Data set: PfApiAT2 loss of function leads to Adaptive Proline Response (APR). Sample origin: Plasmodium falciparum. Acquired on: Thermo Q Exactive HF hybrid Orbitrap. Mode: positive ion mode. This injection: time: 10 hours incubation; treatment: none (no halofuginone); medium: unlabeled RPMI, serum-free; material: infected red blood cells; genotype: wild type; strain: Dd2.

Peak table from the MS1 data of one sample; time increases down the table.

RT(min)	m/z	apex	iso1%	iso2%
8.11	343.160	6.1e5	24	-
8.11	575.097	5.0e5	-	-
8.11	389.166	2.6e5	-	-
8.11	158.922	2.3e5	-	-
8.11	315.017	2.6e6	9	16
8.11	131.089	2.1e6	7	-
8.11	134.045	1.4e6	-	-
8.11	232.129	3.7e5	-	-
8.11	171.016	3.5e5	-	-
8.12	177.024	4.9e5	-	-
8.12	180.904	2.4e5	-	-
8.12	84.081	9.7e5	-	-
8.12	146.165	6.5e5	-	-
8.12	90.977	5.1e5	-	-
8.13	124.087	9.7e5	-	-
8.13	174.050	9.3e5	7	-
8.13	142.948	7.1e5	-	-
8.13	152.068	4.3e5	-	-
8.13	214.100	2.6e5	-	-
8.13	236.071	2.5e5	-	-
8.13	192.998	3.5e5	-	-
8.14	356.363	4.6e5	33	-
8.14	291.035	3.9e5	-	-
8.14	190.024	3.3e5	-	-
8.14	253.079	2.6e6	9	2
8.14	275.061	7.0e5	-	-
8.14	164.930	3.4e5	-	-
8.15	269.053	6.3e5	-	-
8.15	232.154	3.0e5	-	-
8.15	102.128	2.6e6	-	-
8.16	302.134	1.1e6	12	-
8.16	84.044	5.7e5	-	-
8.16	88.039	4.7e5	-	-
8.16	284.100	2.5e5	-	-
8.16	134.045	1.6e6	-	-
8.16	116.071	1.0e6	-	-
8.16	305.050	4.0e5	-	-
8.16	186.036	2.5e5	-	-
8.17	289.076	8.3e5	-	-
8.17	230.113	5.4e5	-	-
8.17	167.021	3.9e5	-	-
8.17	151.048	1.6e6	7	-
8.17	246.110	2.8e5	-	-
8.17	214.099	2.5e5	-	-
8.18	72.081	2.9e5	-	-
8.18	297.155	2.5e5	-	-
8.18	268.069	1.3e6	13	8
8.18	152.032	1.2e6	6	-
8.18	252.095	6.1e5	-	-
8.18	186.213	3.8e5	-	-
8.18	187.030	3.4e5	-	-
8.18	200.128	2.5e5	-	-
8.19	316.150	1.8e6	17	-
8.19	191.040	1.6e6	5	-
8.19	84.044	6.5e5	-	-
8.19	101.071	4.6e5	-	-
8.19	187.071	3.1e5	-	-
8.19	338.131	2.6e5	-	-
8.19	102.128	2.6e6	-	-
8.19	222.988	3.3e5	-	-
8.20	227.063	3.8e5	-	-
8.20	205.082	1.6e6	-	-
8.20	207.014	1.1e6	-	-
8.20	70.065	6.0e5	-	-
8.20	186.213	3.9e5	-	-
8.21	123.081	4.4e5	-	-
8.21	114.092	3.2e5	-	-
8.21	72.081	3.1e5	-	-
8.22	141.958	1.2e6	-	-
8.22	182.985	1.1e6	-	-
8.22	146.165	8.8e5	-	-
8.22	159.969	3.7e5	-	-
8.22	214.100	3.0e5	-	-
8.22	144.982	1.3e6	-	-
8.23	127.050	3.3e5	11	-
8.23	117.074	8.8e5	-	-
8.24	186.213	4.2e5	-	-
8.24	70.065	2.2e6	-	-
8.24	72.081	3.2e5	-	-
8.25	249.107	1.8e6	12	-
8.25	118.086	7.3e5	11	-
8.25	160.034	4.8e5	-	-
8.25	215.088	2.4e5	-	-
8.26	163.071	2.7e5	-	-
8.26	165.113	7.0e5	10	-
8.26	271.090	4.1e5	-	-
8.26	227.102	4.0e5	-	-
8.26	230.140	3.0e5	-	-
8.26	124.091	2.5e5	-	-
8.26	214.100	2.5e5	-	-
8.27	123.081	5.4e5	-	-
8.27	186.214	3.6e5	-	-
8.27	72.081	3.1e5	-	-
8.27	70.065	2.0e6	6	-
8.27	247.145	2.5e5	-	-
8.28	225.120	2.6e5	-	-
8.28	132.102	2.3e5	-	-
8.28	186.213	4.7e5	-	-
8.28	124.082	3.5e5	-	-
8.28	206.140	2.0e6	-	-
